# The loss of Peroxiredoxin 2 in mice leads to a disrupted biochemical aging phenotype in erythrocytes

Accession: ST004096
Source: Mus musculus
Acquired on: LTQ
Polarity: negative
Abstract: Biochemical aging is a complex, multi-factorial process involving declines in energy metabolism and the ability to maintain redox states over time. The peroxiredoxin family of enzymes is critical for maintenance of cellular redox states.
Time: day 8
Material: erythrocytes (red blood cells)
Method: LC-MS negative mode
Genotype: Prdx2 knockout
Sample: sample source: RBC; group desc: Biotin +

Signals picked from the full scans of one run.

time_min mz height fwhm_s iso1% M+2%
5.54 490.7 3.2e3 2 - -
5.54 509.5 2.7e3 2 - -
5.55 534.9 8.4e3 3 - -
5.55 644.6 6.8e3 5 - -
5.55 462.4 5.9e3 5 - -
5.55 694.5 5.9e3 5 - -
5.55 705.5 3.7e3 2 - -
5.55 335.5 3.4e3 3 - -
5.55 791.6 1.2e4 6 - -
5.55 861.0 8.7e3 5 - -
5.55 887.2 8.0e3 4 - -
5.55 750.5 6.5e3 5 53 -
5.55 463.3 6.0e3 5 - -
5.55 408.6 5.4e3 4 - -
5.55 618.6 4.9e3 6 - -
5.55 695.0 4.5e3 5 - -
5.55 458.4 4.3e3 5 - -
5.55 869.4 3.4e3 5 - -
5.55 701.7 1.7e3 3 - -
5.56 803.0 9.3e3 3 - -
5.56 208.2 9.2e3 4 - -
5.56 773.5 8.2e3 5 - -
5.56 338.5 7.8e3 4 - -
5.56 537.5 6.0e3 3 - -
5.56 689.6 4.6e3 9 - -
5.56 723.6 4.6e3 4 - -
5.56 880.1 4.1e3 4 - -
5.56 805.1 3.1e3 5 - -
5.56 236.3 2.3e3 5 - -
5.57 478.4 8.8e3 10 - -
5.57 309.3 8.1e3 2 - -
5.57 419.2 6.9e3 8 - -
5.57 716.7 6.4e3 4 - -
5.57 197.2 6.2e3 6 - -
5.57 141.1 6.1e3 3 - -
5.57 813.4 5.3e3 2 - -
5.57 690.4 5.0e3 2 - -
5.57 693.5 4.7e3 2 - -
5.57 388.1 4.6e3 2 - -
5.57 434.4 4.3e3 6 - -
5.57 507.8 3.9e3 2 - -
5.57 392.7 8.9e3 4 - -
5.57 421.5 7.8e3 5 - -
5.57 131.2 7.1e3 6 - -
5.57 220.3 5.2e3 3 - -
5.57 582.3 4.3e3 5 - -
5.57 627.4 2.8e3 2 - -
5.57 725.5 2.3e3 3 - -
5.57 216.1 2.3e3 3 - -
5.57 579.1 2.2e3 4 - -
5.58 806.0 1.2e4 4 - -
5.58 407.4 1.1e4 13 - -
5.58 377.5 8.0e3 4 - -
5.58 654.8 6.4e3 2 - -
5.58 662.6 6.4e3 2 - -
5.58 102.2 6.3e3 10 - -
5.58 294.2 4.6e3 4 - -
5.58 581.0 4.0e3 5 - -
5.58 729.5 4.0e3 2 - -
5.58 721.3 3.6e3 3 - -
5.58 687.5 3.2e3 4 - -
5.58 642.7 3.1e3 6 - -
5.59 652.5 1.1e4 10 65 -
5.59 152.2 9.3e3 10 - -
5.59 463.8 6.5e3 2 - -
5.59 296.4 6.4e3 2 - -
5.59 355.3 5.5e3 6 - -
5.59 691.0 4.9e3 4 - -
5.59 398.3 4.7e3 4 - -
5.59 499.3 4.5e3 3 - -
5.59 829.8 4.5e3 2 - -
5.59 680.6 4.4e3 4 - -
5.59 613.5 3.5e3 5 - -
5.59 604.2 3.1e3 5 - -
5.60 846.3 9.6e3 5 - -
5.60 858.2 7.8e3 2 - -
5.60 498.3 4.9e3 4 - -
5.60 571.3 2.8e3 5 - -
5.60 728.7 2.7e3 5 - -
5.60 793.4 8.7e3 3 - -
5.60 886.6 8.5e3 5 - -
5.60 622.6 7.3e3 6 - -
5.60 391.8 5.9e3 5 - -
5.60 268.4 5.3e3 2 - -
5.60 126.2 4.7e3 9 - -
5.60 862.2 4.2e3 7 - -
5.60 679.3 3.8e3 5 - -
5.60 724.4 3.8e3 6 - -
5.60 274.7 3.5e3 3 - -
5.60 557.1 3.4e3 8 - -
5.61 883.0 1.1e4 5 - -
5.61 168.1 8.5e3 4 - -
5.61 802.4 8.0e3 3 - -
5.61 775.6 5.1e3 9 - -
5.61 266.3 3.5e3 3 - -
5.61 546.3 3.5e3 4 - -
5.62 301.2 1.2e4 3 - -
5.62 739.6 1.1e4 2 - -
5.62 393.2 1.0e4 4 - -
5.62 226.3 1.0e4 3 - -
5.62 356.5 1.0e4 4 - -
5.62 573.3 9.5e3 2 - -
5.62 721.8 9.3e3 2 - -
5.62 505.6 9.3e3 10 - -
5.62 868.5 8.7e3 3 - -
5.62 440.3 8.6e3 3 - -
5.62 460.5 8.3e3 11 - -
5.62 116.1 7.1e3 5 - -
5.62 260.2 5.5e3 9 - -
5.62 280.2 5.4e3 4 - -
5.62 608.7 4.5e3 4 - -
5.62 399.3 1.1e4 2 - -
5.62 334.4 1.1e4 3 37 -
5.62 743.5 1.1e4 3 - -
5.62 595.7 1.1e4 2 - -
5.62 484.4 9.9e3 4 - -
5.62 338.1 9.2e3 3 - -
5.62 412.8 7.8e3 7 - -
5.62 503.2 7.8e3 2 - -
5.62 482.4 7.4e3 3 - -
5.62 623.7 6.9e3 3 - -
5.62 438.4 6.5e3 4 - -
5.62 202.2 5.2e3 3 - -
5.62 228.2 5.0e3 3 - -
5.62 891.3 3.6e3 9 - -
5.63 910.3 1.2e4 2 - -
5.63 735.5 1.2e4 2 - -
5.63 720.5 1.1e4 3 - -
5.63 439.3 1.1e4 3 - -
5.63 188.3 1.0e4 2 - -
5.63 572.5 1.0e4 4 - -
5.63 305.4 9.6e3 3 - -
5.63 740.7 9.5e3 4 - -
5.63 442.5 9.0e3 9 - -
5.63 766.6 8.6e3 7 - -
5.63 583.7 6.8e3 7 - -
5.63 706.7 6.4e3 3 - -
5.63 575.3 6.2e3 2 - -
5.63 385.4 5.9e3 5 - -
5.63 630.0 5.6e3 3 - -
5.63 684.4 5.6e3 4 - -
5.63 508.3 5.3e3 5 - -
5.63 238.4 3.6e3 5 - -
5.64 104.2 1.2e4 10 - -
5.64 480.5 1.1e4 4 - -
5.64 212.2 1.1e4 6 - -
5.64 237.2 9.1e3 2 - -
5.64 574.2 8.6e3 2 - -
5.64 597.1 7.8e3 5 - -
5.64 879.6 6.1e3 7 - -
5.64 272.1 5.4e3 4 - -
5.64 670.4 9.7e3 3 - -
5.64 890.4 9.3e3 2 - -
5.64 804.4 7.4e3 4 - -
5.64 389.0 7.3e3 4 - -
5.64 598.8 6.1e3 4 - -
5.64 436.3 4.9e3 7 - -
5.64 674.5 3.9e3 9 - -
5.65 353.2 1.1e4 3 - -
5.65 784.2 9.6e3 3 - -
5.65 249.2 9.0e3 4 - -
5.65 504.5 8.7e3 5 - -
5.65 628.9 7.8e3 2 - -
5.65 686.5 6.0e3 3 - -
5.65 210.3 5.6e3 4 - -
5.65 287.4 4.8e3 6 - -
5.66 344.0 1.2e4 2 - -
5.66 763.8 6.8e3 1 - -
5.66 371.3 6.6e3 6 - -
5.66 570.0 6.5e3 12 - -
5.66 864.4 5.9e3 3 - -
5.66 539.6 5.9e3 3 48 -
5.66 695.0 5.7e3 6 - -
5.66 871.1 5.0e3 4 - -
5.66 749.4 1.9e3 3 - -
5.66 746.8 1.8e3 4 - -
5.66 888.1 1.1e4 2 - -
5.66 905.6 9.3e3 4 - -
5.66 636.9 8.8e3 3 - -
5.66 784.5 8.7e3 3 - -
5.66 477.4 7.7e3 7 - -
5.66 721.0 7.6e3 2 - -
5.66 663.0 6.4e3 6 - -
5.66 366.5 5.5e3 3 - -
5.66 768.2 5.1e3 3 - -
5.66 421.3 5.1e3 6 - -
5.66 393.5 4.9e3 4 - -
5.66 494.3 4.8e3 2 - -
5.66 467.6 4.6e3 2 - -
5.66 613.4 4.4e3 12 - -
5.66 511.7 4.2e3 3 - -
5.66 288.3 4.1e3 3 - -
5.66 156.2 3.9e3 10 - -
5.66 430.2 3.6e3 2 - -
5.66 250.2 3.4e3 4 - -
5.66 433.3 3.4e3 2 - -
5.67 420.4 9.5e3 7 - -
5.67 222.3 8.1e3 5 - -
5.67 296.3 5.0e3 7 - -
5.67 456.4 4.3e3 3 - -
